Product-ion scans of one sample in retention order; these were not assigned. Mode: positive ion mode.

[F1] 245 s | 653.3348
653.3323; 100

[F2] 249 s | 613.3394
613.3380; 100

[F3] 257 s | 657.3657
657.3643; 100

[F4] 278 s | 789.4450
789.4412; 100 | 789.5648; 4 | 789.6224; 3

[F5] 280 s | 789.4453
789.4417; 100 | 789.5658; 4 | 789.6228; 3

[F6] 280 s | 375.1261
375.1244; 100 | 303.1771; 2 | 358.1322; 1

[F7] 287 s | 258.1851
258.1845; 100 | 198.0578; 2 | 201.1268; 1

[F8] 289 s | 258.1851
258.1844; 100 | 198.0578; 2 | 201.1268; 1 | 172.0423; 1

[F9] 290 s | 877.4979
877.4933; 100

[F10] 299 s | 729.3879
729.3848; 100 | 729.5457; 3 | 729.4954; 3

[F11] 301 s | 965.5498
965.5453; 100 | 965.7106; 5 | 965.7914; 4

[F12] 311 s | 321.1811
321.1824; 100 | 289.1526; 7

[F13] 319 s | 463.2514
463.2387; 100 | 463.2868; 52 | 463.3665; 3 | 462.2129; 1

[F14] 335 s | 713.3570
713.3373; 100

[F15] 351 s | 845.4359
503.1964; 100 | 400.7167; 80 | 240.1583; 77 | 218.1579; 76 | 481.1782; 72 | 573.1201; 72 | 229.9748; 70 | 234.9055; 67 | 136.0235; 67 | 114.1054; 63

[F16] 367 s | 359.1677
359.1667; 100 | 99.0435; 1

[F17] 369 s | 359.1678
359.2016; 100 | 359.1661; 53

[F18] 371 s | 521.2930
274.2022; 100

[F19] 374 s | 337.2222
115.0749; 100 | 223.1432; 24

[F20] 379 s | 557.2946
557.2909; 100 | 556.2792; 16 | 557.3973; 3

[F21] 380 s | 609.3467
609.3430; 100

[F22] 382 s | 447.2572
431.9976; 100

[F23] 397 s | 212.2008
212.2004; 100 | 155.1425; 2

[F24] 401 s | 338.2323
338.2334; 100 | 118.0856; 93 | 320.2238; 2

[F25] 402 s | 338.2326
338.2331; 100 | 118.0857; 93 | 320.2191; 2

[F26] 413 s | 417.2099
417.2032; 100 | 417.2441; 40 | 416.3517; 26 | 417.3495; 7 | 416.2674; 1

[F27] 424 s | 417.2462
417.2514; 100 | 417.2071; 53

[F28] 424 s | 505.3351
505.3340; 100 | 505.2625; 14

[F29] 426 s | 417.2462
417.2430; 100 | 130.0859; 3

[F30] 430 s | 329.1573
329.1561; 100 | 284.2575; 1 | 314.0388; 1 | 297.1590; 1

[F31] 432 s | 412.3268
89.0595; 100 | 133.0859; 85 | 252.1084; 78 | 287.1747; 77 | 380.1557; 73 | 99.0439; 61 | 277.0240; 56 | 380.1115; 55 | 131.0699; 51 | 124.9051; 48 | 84.0569; 47 | 185.0262; 45 | 69.0242; 45 | 75.0713; 44 | 231.8855; 44 | 397.9259; 44 | 58.9704; 42 | 69.0990; 41

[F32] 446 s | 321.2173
196.1323; 100 | 321.2168; 98

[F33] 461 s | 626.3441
358.1637; 100 | 483.2477; 19 | 302.1377; 19 | 427.2219; 14 | 501.2760; 14 | 326.1368; 12 | 409.2104; 8 | 260.1256; 7 | 376.1689; 7 | 451.2198; 6 | 340.1512; 4 | 500.2709; 4 | 455.2471; 4 | 320.1466; 4

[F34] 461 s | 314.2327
314.2358; 100 | 295.0176; 18

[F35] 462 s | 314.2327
99.0436; 100 | 314.2363; 80 | 255.1585; 43 | 85.0280; 18 | 117.0540; 8 | 157.0488; 4 | 153.1278; 4 | 268.0468; 3 | 171.1375; 2

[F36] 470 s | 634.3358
386.2062; 100 | 387.2138; 45 | 238.0830; 20 | 510.2845; 13 | 509.2767; 12 | 180.1014; 8 | 289.1796; 7 | 305.1864; 4 | 98.0961; 4 | 123.0801; 4 | 256.0949; 3 | 194.1174; 3 | 228.2322; 3 | 328.2009; 3 | 426.0965; 2 | 200.0069; 2 | 451.0453; 2 | 464.7985; 2 | 99.9233; 2 | 287.2818; 2 | 131.9612; 2 | 189.1914; 2

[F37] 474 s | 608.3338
358.1631; 100 | 409.2108; 51 | 326.1376; 44 | 483.2482; 34 | 451.2214; 33 | 284.1268; 15 | 340.1536; 12 | 302.1370; 7 | 534.2944; 7 | 260.1274; 6 | 126.0909; 5 | 308.1276; 4 | 359.1908; 4 | 298.1427; 4 | 423.2238; 4 | 465.2353; 3 | 433.2114; 3 | 228.2305; 3 | 266.1156; 3 | 102.0061; 2 | 381.2157; 2 | 336.2460; 2

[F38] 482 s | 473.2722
473.2704; 100

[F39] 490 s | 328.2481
99.0435; 100 | 328.2509; 64 | 269.1740; 22 | 160.0962; 9 | 158.1169; 2 | 203.1189; 2 | 181.0497; 1 | 171.0657; 1

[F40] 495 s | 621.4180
621.4172; 100 | 498.2901; 1

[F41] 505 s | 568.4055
352.1872; 100 | 99.0435; 98 | 194.1176; 90 | 133.0855; 79 | 280.0862; 50 | 443.2541; 49 | 101.0597; 48 | 183.0816; 48 | 79.0874; 46 | 115.0746; 46 | 84.0805; 45 | 228.2324; 44 | 493.0642; 44 | 140.0447; 44 | 79.0826; 43 | 308.2552; 42 | 559.9989; 40 | 269.3047; 40 | 302.8201; 39 | 111.1142; 39 | 55.0436; 38 | 53.0464; 37

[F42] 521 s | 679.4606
679.4583; 100 | 679.6010; 3

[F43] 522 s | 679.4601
679.4585; 100

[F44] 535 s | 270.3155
270.3146; 100 | 251.0486; 1 | 246.0446; 1

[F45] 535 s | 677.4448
677.4418; 100 | 676.4194; 1

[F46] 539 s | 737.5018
737.4998; 100 | 737.6619; 4 | 737.6152; 3

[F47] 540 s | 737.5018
737.4989; 100

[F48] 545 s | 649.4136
649.4109; 100 | 649.5450; 3

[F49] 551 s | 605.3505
605.3480; 100

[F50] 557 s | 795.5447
795.5412; 100 | 795.7234; 3

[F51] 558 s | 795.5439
795.5408; 100 | 795.7236; 4 | 795.6691; 4

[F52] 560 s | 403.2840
385.2724; 100 | 353.2460; 65 | 403.2877; 62 | 335.2356; 54 | 109.0641; 34 | 97.0640; 28 | 367.2621; 19 | 177.1270; 13 | 325.2505; 12 | 123.0797; 12 | 229.1577; 10 | 317.2239; 9 | 284.2648; 8 | 289.2144; 8 | 115.0749; 7 | 225.1627; 7 | 257.1895; 7 | 307.2395; 7 | 295.2036; 6 | 253.1584; 6 | 149.0949; 5 | 213.1628; 5

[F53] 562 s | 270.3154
270.3142; 100 | 270.0455; 35 | 270.2420; 13 | 270.0966; 5 | 270.1830; 3 | 270.1301; 2 | 269.0374; 1

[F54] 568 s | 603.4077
603.4057; 100 | 561.3577; 1

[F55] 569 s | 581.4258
507.2378; 100 | 549.2449; 38 | 207.1385; 35 | 303.1709; 34 | 233.1523; 30 | 376.2520; 29 | 330.7659; 22 | 373.2514; 21 | 263.1779; 21 | 272.9229; 20 | 569.5358; 20 | 331.0068; 20 | 521.2554; 20 | 117.0908; 19 | 137.0598; 19 | 79.9384; 18 | 176.1373; 17 | 119.8787; 17 | 127.8699; 17 | 142.9886; 17 | 59.8992; 16

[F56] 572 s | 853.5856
853.5829; 100 | 853.7225; 4 | 853.7876; 4

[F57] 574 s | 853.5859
853.5812; 100 | 853.7860; 4 | 853.7208; 3

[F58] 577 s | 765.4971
765.4932; 100 | 765.6671; 3 | 765.6149; 3

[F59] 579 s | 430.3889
311.2934; 100 | 430.3844; 17

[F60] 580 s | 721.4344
721.4314; 100

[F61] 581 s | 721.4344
721.4309; 100 | 337.6926; 1

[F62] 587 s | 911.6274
911.6235; 100 | 911.7753; 5 | 911.8492; 4

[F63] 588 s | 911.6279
911.6232; 100 | 911.8489; 3

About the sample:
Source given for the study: environmental samples
MS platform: LTQ Orbitrap Elite
Study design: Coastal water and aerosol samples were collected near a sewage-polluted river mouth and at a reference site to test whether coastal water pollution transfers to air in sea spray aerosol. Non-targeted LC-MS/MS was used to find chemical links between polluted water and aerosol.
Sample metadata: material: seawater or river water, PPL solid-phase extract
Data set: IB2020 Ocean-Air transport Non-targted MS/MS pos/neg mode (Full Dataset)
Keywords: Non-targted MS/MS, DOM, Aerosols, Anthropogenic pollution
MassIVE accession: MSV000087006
